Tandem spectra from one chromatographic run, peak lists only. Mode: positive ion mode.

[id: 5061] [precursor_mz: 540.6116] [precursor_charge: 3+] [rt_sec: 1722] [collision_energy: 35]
> 736.4376   100
> 377.9095   42
> 458.9684   26
> 521.4283   24
> 472.1882   20
> 522.0833   20
> 405.2975   20
> 366.0003   19
> 511.4988   18
> 465.3387   15
> 226.9823   15
> 458.0958   14
> 523.0430   11
> 462.5545   9

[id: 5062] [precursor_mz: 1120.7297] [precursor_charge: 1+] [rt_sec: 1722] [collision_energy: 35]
> 1093.6630   100
> 989.6591   53
> 795.3198   46
> 1023.8864   39
> 964.4983   34
> 897.7532   32
> 879.3145   29
> 994.4575   24
> 376.7308   24
> 367.3875   23
> 889.9563   22
> 684.5474   21
> 1007.7004   21
> 835.7334   21

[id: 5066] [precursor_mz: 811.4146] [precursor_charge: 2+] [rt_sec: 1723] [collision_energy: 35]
> 737.0908   100
> 736.4125   95
> 680.4771   47
> 679.8312   34
> 788.1058   33
> 1164.5137   26
> 722.7007   23
> 666.0782   18
> 1165.5350   15
> 793.2067   12
> 1065.5186   10
> 1221.5701   10
> 1222.5266   9
> 728.1122   9

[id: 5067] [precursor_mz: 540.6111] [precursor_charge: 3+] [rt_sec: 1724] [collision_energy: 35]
> 745.2547   100
> 523.0538   76
> 484.3676   72
> 508.4976   60
> 326.8773   35
> 523.8452   29
> 539.0682   28
> 212.3386   21
> 785.7093   20
> 327.5418   18
> 284.2004   17
> 356.4496   17
> 498.2955   16
> 555.3193   13

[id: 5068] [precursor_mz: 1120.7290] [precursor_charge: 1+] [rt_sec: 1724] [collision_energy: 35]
> 1102.4282   100
> 1093.5837   78
> 964.6787   76
> 879.6014   67
> 976.5957   59
> 989.9785   57
> 878.0842   49
> 778.5382   48
> 1077.9231   45
> 757.8807   40
> 533.8889   39
> 767.0084   32
> 857.8326   31
> 1092.5168   30

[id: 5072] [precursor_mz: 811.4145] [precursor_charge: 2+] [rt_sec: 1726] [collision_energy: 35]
> 736.6895   100
> 680.1769   46
> 737.4611   23
> 1164.5586   16
> 666.1369   15
> 788.1877   15
> 722.7294   15
> 1165.5908   14
> 680.9445   10
> 789.0662   7
> 727.8770   6
> 1065.5615   6
> 793.2556   6
> 1221.6876   5

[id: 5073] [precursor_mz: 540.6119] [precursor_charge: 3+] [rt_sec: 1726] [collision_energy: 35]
> 523.2829   100
> 522.3804   32
> 532.0372   32
> 485.2037   23
> 401.3902   21
> 360.8713   17
> 512.4355   15
> 366.4591   14
> 425.5975   14
> 386.2131   13
> 375.0563   11
> 408.4127   11
> 402.2400   10
> 478.2164   10

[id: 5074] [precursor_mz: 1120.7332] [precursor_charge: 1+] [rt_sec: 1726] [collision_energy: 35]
> 990.1350   100
> 1077.5664   74
> 987.2190   71
> 833.2483   51
> 890.2635   47
> 1093.8424   39
> 1007.5376   35
> 670.5637   34
> 1102.3818   34
> 801.6488   32
> 1092.9932   31
> 1030.8772   28
> 1008.7394   26
> 798.2582   26

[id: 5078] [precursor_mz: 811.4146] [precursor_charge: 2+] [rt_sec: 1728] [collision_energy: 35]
> 736.6387   100
> 680.1198   47
> 737.5381   20
> 1164.5090   18
> 666.2028   16
> 722.6742   14
> 788.5204   13
> 1165.6443   13
> 680.9487   10
> 793.2436   10
> 787.8663   8
> 1065.4592   7
> 1221.5671   6
> 1222.6033   5

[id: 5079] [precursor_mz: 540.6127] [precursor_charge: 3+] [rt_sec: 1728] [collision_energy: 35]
> 523.2175   100
> 736.4087   84
> 455.6770   58
> 491.1003   43
> 195.0813   42
> 434.9059   38
> 248.9935   35
> 313.4676   26
> 467.4016   26
> 509.5555   26
> 440.4315   18
> 226.1516   17
> 610.3130   13
> 258.5377   13

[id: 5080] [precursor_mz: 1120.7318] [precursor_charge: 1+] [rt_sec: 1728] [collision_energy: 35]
> 1093.7681   100
> 989.9954   46
> 1056.3186   38
> 1077.0933   38
> 879.4058   32
> 964.7529   27
> 784.2976   24
> 863.7345   22
> 765.4977   21
> 948.3363   20
> 797.9288   20
> 798.8468   20
> 1062.5198   19
> 1007.5515   17

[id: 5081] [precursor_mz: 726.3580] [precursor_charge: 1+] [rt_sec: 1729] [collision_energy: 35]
> 609.3212   100
> 708.1675   81
> 627.4396   76
> 628.5036   33
> 564.4283   30
> 614.4330   24
> 611.3229   12
> 521.4481   12
> 333.1937   11
> 584.5613   11
> 482.2479   10
> 693.3582   10
> 596.9487   9
> 619.4809   8

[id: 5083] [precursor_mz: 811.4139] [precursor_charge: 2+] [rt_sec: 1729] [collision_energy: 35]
> 736.5949   100
> 680.1222   49
> 737.4377   20
> 788.5677   14
> 1164.5691   14
> 1165.5852   13
> 666.1787   11
> 680.9395   9
> 787.8411   8
> 723.0250   7
> 794.0685   7
> 793.1995   7
> 1222.5552   6
> 1065.4680   6

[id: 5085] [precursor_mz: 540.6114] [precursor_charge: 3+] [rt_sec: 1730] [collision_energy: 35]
> 736.3289   100
> 509.6237   87
> 523.1481   55
> 522.4092   33
> 327.1396   31
> 525.3915   31
> 495.1341   23
> 699.7608   22
> 496.5197   20
> 735.2809   18
> 423.1158   18
> 257.0370   16
> 526.5117   11
> 419.6625   11

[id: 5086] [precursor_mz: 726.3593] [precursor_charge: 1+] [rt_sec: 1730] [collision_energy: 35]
> 609.3887   100
> 708.0073   77
> 628.3616   59
> 627.2403   36
> 596.4594   34
> 695.9048   30
> 612.9748   27
> 703.1548   26
> 331.3987   26
> 417.9267   23
> 595.6484   19
> 669.4942   18
> 597.4775   18
> 610.4533   17

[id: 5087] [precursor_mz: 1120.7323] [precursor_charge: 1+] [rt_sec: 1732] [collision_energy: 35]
> 890.1897   100
> 990.0699   91
> 1093.5337   81
> 1105.5428   73
> 964.5653   68
> 1007.7340   61
> 1010.7209   44
> 949.0277   40
> 976.7035   39
> 1102.3789   38
> 863.6005   29
> 879.4906   29
> 757.7065   26
> 476.1781   19

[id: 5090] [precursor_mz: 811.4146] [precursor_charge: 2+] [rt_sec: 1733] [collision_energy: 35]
> 736.5947   100
> 680.5287   36
> 679.8036   28
> 737.4860   21
> 788.1502   19
> 1164.5358   15
> 1165.5415   13
> 666.0981   11
> 723.0765   9
> 788.9767   7
> 793.1258   7
> 722.3976   6
> 1065.5420   6
> 1221.5399   6

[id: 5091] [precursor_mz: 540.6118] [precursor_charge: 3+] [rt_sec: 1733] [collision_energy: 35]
> 736.2587   100
> 378.0511   85
> 522.3597   71
> 524.1534   71
> 509.4710   56
> 375.1045   50
> 512.3786   46
> 740.3549   39
> 419.3308   39
> 211.4400   31
> 681.4958   29
> 516.4484   29
> 224.0380   29
> 309.1907   28

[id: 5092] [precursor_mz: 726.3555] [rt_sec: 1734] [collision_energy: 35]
> 596.4378   100
> 707.8804   94
> 609.3210   87
> 707.1656   72
> 690.2396   62
> 572.7531   55
> 708.5798   49
> 628.4948   46
> 627.4610   43
> 608.3696   41
> 674.3954   34
> 281.3054   31
> 695.9846   30
> 511.4324   29

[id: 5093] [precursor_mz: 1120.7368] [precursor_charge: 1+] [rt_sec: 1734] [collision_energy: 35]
> 1104.8464   100
> 1093.7756   87
> 1030.2651   61
> 948.6149   58
> 879.4979   57
> 1007.5640   54
> 990.0331   48
> 1010.5708   41
> 757.7019   39
> 671.6453   21
> 1062.4641   19
> 889.9396   18
> 778.9753   17
> 994.3361   16

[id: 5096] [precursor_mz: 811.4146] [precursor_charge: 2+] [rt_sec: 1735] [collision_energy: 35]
> 736.6183   100
> 680.0758   49
> 788.2025   20
> 1164.5760   14
> 666.0859   14
> 737.5631   13
> 1165.5815   11
> 722.6332   11
> 681.0080   8
> 1065.5505   7
> 793.6472   7
> 1221.6868   6
> 1222.6367   5
> 994.4573   5

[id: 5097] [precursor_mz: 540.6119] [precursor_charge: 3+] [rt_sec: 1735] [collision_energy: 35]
> 522.1582   100
> 736.3547   87
> 359.1994   82
> 442.2782   79
> 526.9333   76
> 479.2530   72
> 491.3323   56
> 478.5131   47
> 352.0212   45
> 380.3536   39
> 509.0375   37
> 349.7275   37
> 496.8217   35
> 1065.8353   33

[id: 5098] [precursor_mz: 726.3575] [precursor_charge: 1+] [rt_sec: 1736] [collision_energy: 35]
> 596.1906   100
> 707.6943   97
> 627.3575   84
> 609.8648   76
> 708.3625   65
> 494.0013   42
> 371.3033   36
> 672.6392   34
> 589.7526   32
> 333.0387   27
> 554.1570   23
> 470.4157   23
> 569.4017   20
> 696.7361   20

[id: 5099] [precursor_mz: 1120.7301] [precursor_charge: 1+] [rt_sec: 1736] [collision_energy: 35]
> 1102.0674   100
> 663.0752   88
> 1010.6737   85
> 964.4095   82
> 992.6199   75
> 1093.7102   71
> 1077.8657   68
> 966.9679   65
> 795.0368   57
> 826.3087   56
> 994.4155   53
> 1007.8528   52
> 879.1727   51
> 897.5221   50

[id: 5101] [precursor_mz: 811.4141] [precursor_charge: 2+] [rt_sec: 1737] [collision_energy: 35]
> 736.6476   100
> 680.5042   48
> 737.4586   30
> 679.7706   17
> 788.2419   17
> 1164.5295   15
> 1165.5942   14
> 722.6759   13
> 666.1880   12
> 793.7675   9
> 789.0118   6
> 1222.5870   6
> 1066.3873   6
> 802.0318   6

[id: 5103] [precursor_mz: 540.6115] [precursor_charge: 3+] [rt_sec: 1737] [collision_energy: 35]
> 522.2420   100
> 498.3530   65
> 526.8972   62
> 310.1860   48
> 808.5362   31
> 453.5650   22
> 698.2271   19
> 471.1877   18
> 262.2096   18
> 373.2002   15
> 347.0308   15
> 419.5487   14
> 428.4355   12
> 512.4698   11

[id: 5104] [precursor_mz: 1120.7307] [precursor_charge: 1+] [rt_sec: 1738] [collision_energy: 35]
> 1093.7385   100
> 879.6719   93
> 1010.7955   50
> 1102.4265   41
> 958.3851   38
> 1062.8186   35
> 766.2404   34
> 989.9694   32
> 915.5997   29
> 857.8628   26
> 778.2169   25
> 788.1937   23
> 630.2010   21
> 1088.0670   20

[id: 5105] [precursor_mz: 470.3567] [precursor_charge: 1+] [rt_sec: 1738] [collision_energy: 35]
> 429.3124   100
> 446.9718   59
> 452.2248   51
> 260.1628   39
> 461.8581   34
> 453.4310   31
> 447.9779   20
> 340.9985   14
> 421.2951   14
> 430.7895   12
> 455.8424   12
> 461.1936   12
> 389.4720   12
> 216.2446   10

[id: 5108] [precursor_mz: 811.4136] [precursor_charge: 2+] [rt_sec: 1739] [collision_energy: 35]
> 737.0029   100
> 680.0511   83
> 736.3300   81
> 1164.5649   27
> 722.6490   19
> 666.5929   18
> 787.8487   17
> 1165.6041   16
> 788.4850   14
> 680.9849   14
> 1221.6088   14
> 1065.4336   11
> 665.7856   10
> 793.2220   10

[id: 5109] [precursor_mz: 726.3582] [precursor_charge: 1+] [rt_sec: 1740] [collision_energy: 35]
> 708.2253   100
> 627.2287   77
> 596.3170   47
> 564.7134   34
> 614.4778   33
> 628.3238   29
> 555.3442   24
> 613.3315   22
> 707.3316   22
> 704.2784   20
> 709.4148   17
> 609.3961   17
> 593.8151   16
> 689.5445   15

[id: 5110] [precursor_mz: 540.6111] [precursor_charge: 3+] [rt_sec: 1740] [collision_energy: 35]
> 522.1768   100
> 525.7313   81
> 496.9888   75
> 512.3868   50
> 440.9843   35
> 460.7903   30
> 744.6518   19
> 444.7830   19
> 284.3824   18
> 310.1451   18
> 405.8595   12
> 523.2559   11
> 472.0206   11
> 183.9713   10

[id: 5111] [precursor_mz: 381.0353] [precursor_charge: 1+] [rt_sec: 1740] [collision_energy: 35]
> 312.9575   100
> 311.9774   31

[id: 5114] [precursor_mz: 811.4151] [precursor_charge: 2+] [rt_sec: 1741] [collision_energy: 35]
> 736.7614   100
> 680.5135   36
> 679.8400   25
> 737.5045   19
> 1164.5515   16
> 788.1233   15
> 666.5592   14
> 722.7502   12
> 1165.6375   10
> 736.1492   9
> 1065.5640   8
> 727.9757   8
> 1222.5674   7
> 793.2984   6

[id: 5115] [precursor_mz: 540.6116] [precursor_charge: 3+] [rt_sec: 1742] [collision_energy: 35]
> 484.4389   100
> 522.4443   62
> 511.3607   58
> 811.5026   51
> 523.1802   46
> 326.0144   46
> 736.2360   43
> 448.1352   37
> 679.9653   36
> 497.2191   35
> 494.0450   35
> 153.4649   34
> 494.9104   34
> 496.2208   31

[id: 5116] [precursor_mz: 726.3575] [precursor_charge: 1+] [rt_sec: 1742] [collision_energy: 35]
> 710.5451   100
> 627.3678   95
> 690.3076   40
> 628.6055   37
> 707.6257   36
> 596.4125   35
> 613.5560   34
> 651.5865   33
> 579.4498   30
> 619.7867   22
> 609.2067   20
> 591.5308   17
> 554.6465   16
> 631.2828   16

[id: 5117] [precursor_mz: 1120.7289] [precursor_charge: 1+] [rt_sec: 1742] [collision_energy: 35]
> 990.1893   100
> 1007.5173   61
> 778.1180   61
> 810.2814   51
> 796.4547   41
> 948.7377   34
> 879.5823   34
> 811.1893   32
> 964.6803   29
> 765.4678   28
> 892.5083   27
> 1082.9908   21
> 1102.2201   21
> 1076.7794   16

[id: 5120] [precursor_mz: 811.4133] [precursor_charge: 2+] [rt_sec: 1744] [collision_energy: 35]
> 736.6193   100
> 680.1071   50
> 737.4432   17
> 788.1880   16
> 1164.6382   13
> 666.1321   13
> 722.7252   13
> 1165.6069   12
> 680.9761   8
> 1065.4492   7
> 793.2592   6
> 1221.5938   6
> 1066.4961   5
> 801.8730   5

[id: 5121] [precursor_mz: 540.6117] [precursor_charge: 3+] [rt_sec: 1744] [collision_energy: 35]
> 736.7803   100
> 491.2687   21
> 680.1749   15
> 582.7039   10
> 483.6036   8
> 509.9072   8
> 523.4241   7
> 525.8861   6
> 522.1613   4
> 503.2680   4
> 666.5046   4
> 466.7296   3
> 576.4902   3
> 222.1220   3

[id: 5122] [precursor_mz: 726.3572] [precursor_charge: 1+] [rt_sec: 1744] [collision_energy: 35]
> 613.5223   100
> 609.3336   95
> 694.0159   85
> 708.0809   83
> 608.2202   79
> 627.3868   71
> 596.5210   64
> 586.6733   39
> 448.8893   36
> 709.0789   35
> 527.2701   27
> 614.8348   27
> 465.4018   24
> 592.2168   24

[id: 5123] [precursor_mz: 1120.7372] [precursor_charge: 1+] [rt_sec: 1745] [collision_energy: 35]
> 989.9583   100
> 1093.5740   92
> 1010.3904   81
> 964.5946   77
> 765.5949   73
> 1008.0464   56
> 603.6677   53
> 749.4681   50
> 1077.7427   45
> 940.1680   37
> 759.3358   36
> 1017.2754   36
> 829.0083   36
> 912.5231   34

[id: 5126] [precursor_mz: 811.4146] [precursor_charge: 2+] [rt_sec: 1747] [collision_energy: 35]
> 736.5829   100
> 680.5283   35
> 679.7964   24
> 788.1367   23
> 737.4728   22
> 1164.5469   16
> 666.5632   11
> 722.7659   11
> 1165.5527   10
> 1065.5272   10
> 793.1824   8
> 1222.5032   7
> 665.8398   7
> 801.7087   5

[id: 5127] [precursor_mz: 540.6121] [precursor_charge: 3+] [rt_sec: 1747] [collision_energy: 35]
> 736.5505   100
> 512.4459   88
> 511.1826   74
> 453.1476   71
> 277.6966   71
> 289.1043   71
> 432.2076   59
> 807.5577   48
> 494.8632   45
> 317.3997   42
> 430.0406   38
> 523.0090   35
> 478.1694   29
> 179.5262   25

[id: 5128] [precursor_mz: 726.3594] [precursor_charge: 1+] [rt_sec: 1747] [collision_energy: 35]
> 627.4352   100
> 609.4075   50
> 628.5861   36
> 680.2514   33
> 707.9465   29
> 596.4081   25
> 553.0643   16
> 539.3187   14
> 708.5563   14
> 608.1817   13
> 632.6427   12
> 610.3672   12
> 536.3901   11
> 564.1879   11

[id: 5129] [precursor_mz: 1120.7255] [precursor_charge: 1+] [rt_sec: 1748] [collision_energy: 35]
> 1093.6626   100
> 877.9056   84
> 964.5126   77
> 879.9027   61
> 1007.7184   44
> 990.0725   41
> 654.5161   40
> 1023.3948   37
> 1062.6709   35
> 796.2483   30
> 925.9766   28
> 1073.8857   28
> 1102.7332   27
> 940.4792   26

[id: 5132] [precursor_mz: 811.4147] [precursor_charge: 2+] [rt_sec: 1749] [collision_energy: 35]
> 737.0122   100
> 736.3670   61
> 680.1070   60
> 788.1588   22
> 1164.6005   20
> 722.6992   16
> 1165.6099   15
> 680.9951   14
> 793.3250   13
> 666.4819   13
> 1065.4740   10
> 1221.5760   9
> 1066.4757   8
> 1222.6160   7

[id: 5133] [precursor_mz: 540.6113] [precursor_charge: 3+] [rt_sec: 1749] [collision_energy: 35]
> 522.2736   100
> 512.0742   98
> 525.7530   86
> 522.9283   58
> 490.9439   53
> 468.8442   51
> 523.6097   46
> 380.3418   43
> 504.0502   40
> 476.1765   33
> 233.8146   22
> 309.8608   22
> 420.1282   19
> 497.5412   18

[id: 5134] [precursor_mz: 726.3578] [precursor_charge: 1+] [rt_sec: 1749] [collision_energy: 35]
> 707.3558   100
> 708.2894   61
> 559.3555   60
> 627.4521   59
> 613.8267   51
> 689.9477   49
> 605.6693   45
> 609.1396   44
> 651.4601   40
> 504.0631   34
> 694.2946   31
> 596.4445   31
> 206.0230   25
> 662.5115   24

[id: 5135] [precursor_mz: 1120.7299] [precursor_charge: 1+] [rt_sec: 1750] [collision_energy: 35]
> 989.9875   100
> 1093.5920   75
> 1010.4854   38
> 607.3513   35
> 840.8412   34
> 1007.5553   32
> 1036.5349   31
> 575.4141   31
> 610.0558   26
> 1032.6189   25
> 836.6652   21
> 1062.7288   21
> 717.3929   20
> 1104.0369   19

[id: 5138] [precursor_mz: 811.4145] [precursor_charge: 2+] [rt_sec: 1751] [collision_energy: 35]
> 736.5772   100
> 680.5512   33
> 679.7925   26
> 737.4527   22
> 788.1882   17
> 1164.5698   15
> 666.0624   14
> 1165.5233   11
> 723.0920   10
> 1065.5046   7
> 727.6717   6
> 802.1256   6
> 1222.5027   6
> 722.3711   6

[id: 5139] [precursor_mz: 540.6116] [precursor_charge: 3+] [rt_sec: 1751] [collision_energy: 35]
> 522.2083   100
> 497.1977   66
> 523.4086   41
> 326.9834   36
> 341.0657   34
> 277.1583   31
> 512.3784   31
> 513.5145   27
> 392.3806   26
> 276.1511   25
> 239.2751   25
> 626.5626   22
> 249.3730   21
> 223.3233   13

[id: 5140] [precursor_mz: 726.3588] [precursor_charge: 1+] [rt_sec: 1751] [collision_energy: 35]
> 708.1599   100
> 613.4239   85
> 628.4597   82
> 627.4688   76
> 539.6987   60
> 597.3963   43
> 556.5919   36
> 670.3605   32
> 665.9614   30
> 609.0389   29
> 564.2404   29
> 589.6130   27
> 316.0302   24
> 539.0190   22

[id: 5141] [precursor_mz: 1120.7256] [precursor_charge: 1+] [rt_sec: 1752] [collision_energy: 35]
> 990.2197   100
> 1013.0771   69
> 1093.7617   67
> 957.8850   50
> 992.6816   49
> 915.0680   40
> 1007.6401   38
> 1062.6927   37
> 651.5802   32
> 835.5803   31
> 1010.7642   29
> 801.6311   28
> 890.2782   27
> 798.3856   24

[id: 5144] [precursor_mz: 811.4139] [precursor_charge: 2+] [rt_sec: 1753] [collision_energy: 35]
> 736.4000   100
> 737.0464   81
> 680.1005   74
> 788.1288   31
> 1164.5974   24
> 722.6843   19
> 666.0898   17
> 1165.5784   16
> 680.9576   14
> 1221.7073   11
> 1065.4852   11
> 793.1585   11
> 794.1153   8
> 801.9081   7

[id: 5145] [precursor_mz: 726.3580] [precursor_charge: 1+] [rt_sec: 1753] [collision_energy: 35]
> 708.5690   100
> 596.7012   93
> 487.1541   93
> 627.3691   83
> 609.3554   64
> 707.3750   51
> 618.3402   50
> 613.2840   39
> 628.4252   38
> 570.5853   37
> 371.7511   36
> 608.3293   35
> 662.6142   35
> 686.1735   32

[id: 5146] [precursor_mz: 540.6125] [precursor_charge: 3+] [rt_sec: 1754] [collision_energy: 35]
> 736.7403   100
> 509.8903   18
> 491.6219   14
> 679.9352   12
> 526.0535   10
> 313.6656   9
> 727.9599   7
> 583.3687   7
> 1065.8740   7
> 512.6351   6
> 522.6902   5
> 1222.8977   5
> 462.2604   4
> 524.2437   4

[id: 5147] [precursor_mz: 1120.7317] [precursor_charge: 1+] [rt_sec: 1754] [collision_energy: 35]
> 1093.6676   100
> 1010.4948   29
> 630.5243   28
> 868.2914   20
> 878.4889   20
> 912.5778   20
> 651.4664   18
> 964.7173   18
> 1035.7544   18
> 797.4667   16
> 1006.6904   16
> 1088.8845   16
> 836.3794   16
> 994.3390   15

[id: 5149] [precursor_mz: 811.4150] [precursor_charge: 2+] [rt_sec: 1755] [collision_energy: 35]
> 736.6703   100
> 680.5893   46
> 737.4665   24
> 788.2949   23
> 679.8173   18
> 1164.5710   15
> 722.6340   15
> 1165.5607   13
> 666.5640   11
> 793.2446   9
> 1222.6364   8
> 1065.5602   8
> 1066.5586   6
> 665.8274   6

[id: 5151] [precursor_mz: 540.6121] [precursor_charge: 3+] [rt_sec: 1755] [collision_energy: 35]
> 522.0880   100
> 532.3486   71
> 497.5463   71
> 736.4814   59
> 378.2981   55
> 394.3494   52
> 627.1328   49
> 730.0521   47
> 448.4806   43
> 483.9194   42
> 476.4512   37
> 264.1642   35
> 376.0778   32
> 317.0568   31

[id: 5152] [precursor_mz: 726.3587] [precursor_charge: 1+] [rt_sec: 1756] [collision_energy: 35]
> 609.2388   100
> 707.7811   81
> 627.5569   64
> 677.0134   55
> 595.4723   42
> 596.4270   39
> 541.4998   37
> 685.2997   37
> 708.6624   29
> 628.3472   29
> 362.0309   28
> 597.4251   21
> 563.9781   20
> 613.6599   19

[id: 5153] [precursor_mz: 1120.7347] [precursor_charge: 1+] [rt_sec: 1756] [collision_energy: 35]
> 990.0876   100
> 736.1547   81
> 1008.0079   71
> 1093.5508   54
> 863.2251   53
> 879.7548   48
> 878.3140   44
> 1010.8221   32
> 765.6774   32
> 665.5481   31
> 887.7643   29
> 705.2270   26
> 1102.2474   24
> 543.1802   22

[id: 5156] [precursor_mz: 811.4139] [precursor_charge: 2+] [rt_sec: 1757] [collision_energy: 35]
> 736.6039   100
> 680.4957   31
> 679.8127   25
> 737.4533   18
> 1164.5928   16
> 722.6713   12
> 1165.6388   11
> 666.0327   11
> 788.5750   10
> 787.8972   9
> 1065.5505   8
> 1221.6130   7
> 793.1738   6
> 801.7551   5

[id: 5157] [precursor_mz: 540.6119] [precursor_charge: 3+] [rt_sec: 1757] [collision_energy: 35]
> 736.3257   100
> 525.4539   32
> 523.3748   26
> 377.1723   24
> 426.4870   17
> 441.5488   13
> 379.4118   12
> 440.9039   11
> 458.0594   10
> 473.1020   10
> 497.4839   10
> 413.1459   9
> 466.2332   9
> 513.4201   8

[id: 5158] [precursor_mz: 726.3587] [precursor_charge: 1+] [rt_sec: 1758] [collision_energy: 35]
> 707.9683   100
> 627.4805   72
> 564.1458   70
> 609.2281   48
> 669.7465   43
> 596.6864   37
> 553.2451   28
> 699.1984   27
> 613.3813   24
> 646.0864   22
> 365.2734   21
> 565.4052   15
> 708.7884   15
> 595.3016   14

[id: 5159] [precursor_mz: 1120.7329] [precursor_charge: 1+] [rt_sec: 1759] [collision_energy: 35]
> 1007.5579   100
> 1093.5087   92
> 912.2600   54
> 964.6523   46
> 1010.3998   45
> 957.9869   42
> 890.0785   41
> 989.9937   37
> 881.6226   33
> 1025.6852   30
> 651.6347   29
> 983.5377   26
> 476.4832   25
> 1035.8733   24

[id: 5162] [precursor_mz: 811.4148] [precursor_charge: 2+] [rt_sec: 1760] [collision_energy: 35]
> 736.5955   100
> 680.1394   48
> 788.1671   21
> 737.4654   19
> 1164.5522   16
> 666.0372   13
> 1165.5547   12
> 722.6027   12
> 1065.4951   8
> 680.9529   8
> 801.7540   7
> 793.1918   7
> 794.0130   6
> 1221.6521   6

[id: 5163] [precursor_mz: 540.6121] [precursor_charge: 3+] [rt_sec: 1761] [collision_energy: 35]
> 736.7469   100
> 491.4613   29
> 509.8720   13
> 492.3721   13
> 525.9563   9
> 522.3366   7
> 485.4432   6
> 497.3116   6
> 258.6074   5
> 441.9091   4
> 682.2850   4
> 424.1561   4
> 603.6495   3
> 305.2299   3

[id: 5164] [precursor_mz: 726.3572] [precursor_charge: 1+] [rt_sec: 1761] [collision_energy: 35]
> 613.5349   100
> 627.3275   91
> 628.5100   91
> 596.4150   77
> 608.8152   67
> 707.3595   54
> 645.4302   47
> 365.4344   34
> 609.5025   32
> 690.0510   29
> 552.4810   28
> 487.9146   27
> 624.4889   24
> 709.5298   24

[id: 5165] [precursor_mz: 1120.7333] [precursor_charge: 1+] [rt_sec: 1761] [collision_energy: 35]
> 1093.6132   100
> 879.6381   76
> 1010.6667   71
> 1007.9033   64
> 830.5721   59
> 1077.8245   46
> 560.3043   43
> 989.8469   35
> 994.2737   33
> 508.5048   32
> 890.2242   31
> 922.2963   30
> 912.7440   29
> 964.7208   27

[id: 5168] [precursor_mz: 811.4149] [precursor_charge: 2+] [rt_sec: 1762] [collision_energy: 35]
> 736.6126   100
> 680.0909   49
> 788.1751   22
> 1164.5632   17
> 737.4464   14
> 722.7036   11
> 666.5262   10
> 1165.5514   10
> 793.4023   8
> 681.0909   7
> 665.8532   6
> 1221.5303   5
> 1065.5155   5
> 801.7144   5

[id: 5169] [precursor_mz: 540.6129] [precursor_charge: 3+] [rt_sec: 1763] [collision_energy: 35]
> 522.3887   100
> 528.9383   64
> 483.8439   63
> 442.4039   54
> 491.1392   46
> 255.5691   39
> 440.3236   32
> 1221.6627   29
> 469.2029   25
> 177.3002   24
> 532.3406   22
> 505.2280   22
> 512.7231   22
> 374.0273   20

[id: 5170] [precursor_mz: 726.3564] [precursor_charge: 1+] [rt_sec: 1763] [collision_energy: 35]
> 608.2714   100
> 628.5454   66
> 537.1696   62
> 627.2199   56
> 609.5543   56
> 596.7357   53
> 706.4668   51
> 595.8798   49
> 708.2806   44
> 508.9943   38
> 707.4009   35
> 688.9856   32
> 591.5269   31
> 590.5202   29

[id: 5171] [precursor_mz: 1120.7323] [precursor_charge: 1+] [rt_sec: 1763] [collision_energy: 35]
> 989.9495   100
> 1010.6914   64
> 878.2853   54
> 1007.6183   39
> 1065.8984   38
> 1092.6500   37
> 765.6898   34
> 948.9227   25
> 988.6536   24
> 1093.6040   24
> 1040.3929   22
> 570.4034   17
> 781.3073   17
> 1077.6940   15

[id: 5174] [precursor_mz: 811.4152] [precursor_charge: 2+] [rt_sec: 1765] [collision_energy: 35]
> 736.9970   100
> 680.1425   75
> 736.3644   71
> 1164.5908   23
> 788.6033   22
> 666.1639   21
> 1165.5532   20
> 722.7353   19
> 681.0092   16
> 787.8452   13
> 793.6301   10
> 1065.4849   9
> 1222.5525   8
> 1066.4119   7

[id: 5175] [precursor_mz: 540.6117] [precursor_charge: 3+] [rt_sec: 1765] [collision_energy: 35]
> 736.5585   100
> 525.4239   15
> 680.2524   11
> 491.7980   10
> 497.9877   7
> 526.0696   6
> 523.2850   5
> 509.5253   5
> 458.1612   4
> 611.4966   3
> 456.2432   3
> 301.2876   3
> 309.8870   3
> 665.8754   2

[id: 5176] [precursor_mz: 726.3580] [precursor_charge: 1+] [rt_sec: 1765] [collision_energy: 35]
> 708.0063   100
> 596.3818   62
> 628.4125   39
> 387.6902   25
> 627.4265   22
> 496.3135   20
> 317.3257   17
> 333.1952   15
> 613.5106   14
> 694.2573   13
> 708.8480   13
> 617.4237   12
> 706.7034   12
> 308.2393   11

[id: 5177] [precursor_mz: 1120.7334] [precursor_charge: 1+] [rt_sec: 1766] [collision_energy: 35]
> 1093.7135   100
> 835.6960   68
> 879.6494   48
> 989.9982   44
> 1010.6749   36
> 1096.3167   29
> 878.1910   26
> 992.3871   25
> 1010.0288   24
> 623.6196   21
> 633.5670   20
> 930.2787   19
> 890.1982   19
> 888.3058   17

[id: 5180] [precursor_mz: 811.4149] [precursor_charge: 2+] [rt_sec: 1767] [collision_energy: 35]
> 736.6093   100
> 680.1068   48
> 788.1467   20
> 737.4420   18
> 1164.5277   16
> 722.8345   15
> 1165.5510   9
> 666.0829   9
> 680.9964   9
> 793.5603   8
> 1065.5032   7
> 1221.5774   6
> 728.0915   5
> 1066.4706   4

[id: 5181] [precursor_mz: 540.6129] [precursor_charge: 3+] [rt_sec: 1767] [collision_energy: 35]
> 265.2799   100
> 467.3137   88
> 173.4794   56
> 937.7621   47
> 484.4547   43
> 525.5780   39
> 379.1271   20
> 324.3967   18
> 354.4158   16
> 283.5664   15
> 489.8998   14
> 403.4639   14
> 376.1072   13
> 455.1841   13

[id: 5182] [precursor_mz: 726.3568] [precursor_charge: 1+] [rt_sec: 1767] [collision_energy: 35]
> 609.4140   100
> 708.2841   88
> 564.3497   59
> 627.4748   54
> 707.0443   49
> 596.3316   46
> 628.4612   38
> 485.4822   28
> 641.5909   27
> 669.3377   27
> 372.1988   26
> 530.0708   21
> 613.8433   20
> 645.3615   19

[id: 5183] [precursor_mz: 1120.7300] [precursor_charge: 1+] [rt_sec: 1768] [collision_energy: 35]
> 1093.6904   100
> 990.0803   76
> 889.7952   60
> 964.4413   38
> 781.5587   32
> 1035.7814   30
> 810.6519   29
> 1010.9321   26
> 1047.5269   24
> 966.6595   24
> 1077.4521   23
> 1102.0942   17
> 1008.8870   15
> 994.4194   15

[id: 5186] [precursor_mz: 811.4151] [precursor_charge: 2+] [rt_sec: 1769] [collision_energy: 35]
> 736.5957   100
> 679.8561   28
> 680.5269   27
> 737.4547   19
> 788.0894   19
> 1164.5400   16
> 722.6761   12
> 1165.5798   9
> 665.8510   9
> 1065.5129   8
> 666.5764   7
> 1221.5977   6
> 788.9248   6
> 793.4557   6

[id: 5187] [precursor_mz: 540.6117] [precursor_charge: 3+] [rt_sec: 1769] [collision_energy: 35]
> 483.7566   100
> 523.2978   77
> 521.5312   46
> 315.3835   36
> 572.2076   34
> 379.3915   32
> 417.0458   31
> 243.2680   27
> 477.4297   24
> 249.3177   23
> 187.1555   20
> 272.0346   19
> 353.3060   18
> 479.9147   16

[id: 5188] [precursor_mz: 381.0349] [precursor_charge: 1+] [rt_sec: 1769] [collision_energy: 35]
> 313.0058   100
> 312.0005   32

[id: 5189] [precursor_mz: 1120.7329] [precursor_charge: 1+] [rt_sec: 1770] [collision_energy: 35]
> 1093.5527   100
> 1007.8359   91
> 1010.5969   82
> 990.1775   79
> 524.5603   78
> 969.6432   73
> 1089.6702   65
> 890.1680   63
> 994.7091   59
> 1077.7310   53
> 841.6593   48
> 987.8152   43
> 980.5966   37
> 1063.0524   31

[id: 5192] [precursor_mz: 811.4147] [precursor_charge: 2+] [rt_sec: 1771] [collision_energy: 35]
> 736.6957   100
> 680.4992   42
> 737.4256   23
> 679.7794   18
> 788.7686   16
> 1165.5684   14
> 1164.5059   14
> 722.7698   13
> 666.5673   12
> 788.0558   10
> 665.8847   8
> 1066.5630   7
> 1065.4893   6
> 794.1340   6

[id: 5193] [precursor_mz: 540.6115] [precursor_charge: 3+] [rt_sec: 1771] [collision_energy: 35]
> 522.3967   100
> 735.6880   45
> 399.6377   44
> 512.2404   35
> 309.8419   34
> 511.4869   34
> 469.9316   33
> 298.4039   30
> 494.2556   26
> 277.4674   25
> 526.4807   25
> 496.7316   25
> 509.6053   22
> 484.2161   20

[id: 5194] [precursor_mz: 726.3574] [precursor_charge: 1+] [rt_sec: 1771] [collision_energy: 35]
> 707.6937   100
> 627.3379   65
> 628.4507   45
> 609.3124   41
> 668.0242   40
> 596.5870   40
> 419.2688   38
> 689.5252   32
> 659.1138   28
> 371.3964   27
> 564.1144   23
> 614.2264   21
> 481.8389   21
> 640.3962   21

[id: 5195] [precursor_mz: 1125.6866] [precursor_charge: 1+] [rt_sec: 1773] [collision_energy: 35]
> 1067.6217   100
> 1066.5752   84
> 1107.6989   28
> 1106.6743   23
> 995.5388   6
> 996.6624   6
> 1097.7202   5
> 1096.6697   4
> 1039.6599   4
> 1038.6542   3
> 864.4490   3
> 1063.6852   2
> 1062.5437   2
> 865.4238   1

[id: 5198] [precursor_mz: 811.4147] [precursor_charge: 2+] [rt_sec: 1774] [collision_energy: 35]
> 736.3928   100
> 737.0978   93
> 680.0760   84
> 788.1386   32
> 1164.5955   28
> 1165.6195   17
> 723.1345   14
> 680.9763   14
> 722.4644   13
> 665.8409   12
> 1065.4972   12
> 793.1454   11
> 801.7559   11
> 1221.5701   10

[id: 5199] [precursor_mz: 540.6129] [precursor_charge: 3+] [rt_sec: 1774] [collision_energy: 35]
> 489.6709   100
> 327.1469   82
> 440.2187   69
> 736.5275   67
> 527.6033   66
> 523.3789   49
> 464.9995   42
> 409.1653   38
> 377.8359   27
> 415.3131   26
> 463.3021   25
> 522.7754   25
> 438.1690   22
> 423.3757   22

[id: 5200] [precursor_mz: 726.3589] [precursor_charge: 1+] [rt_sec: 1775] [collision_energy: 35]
> 609.2637   100
> 628.0375   69
> 596.3546   53
> 708.6731   28
> 415.3339   26
> 613.4656   21
> 501.3287   21
> 494.0539   19
> 621.6111   18
> 629.8948   15
> 551.3437   14
> 707.0323   14
> 416.0984   14
> 445.1005   12

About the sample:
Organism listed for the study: Brassica oleracea var. capitata
Instrument: LTQ-FT (Thermo Fisher Scientific)
Sample: organism: Brassica oleracea var. capitata; tissue: leaf; cultivar: Satsukiou
Study: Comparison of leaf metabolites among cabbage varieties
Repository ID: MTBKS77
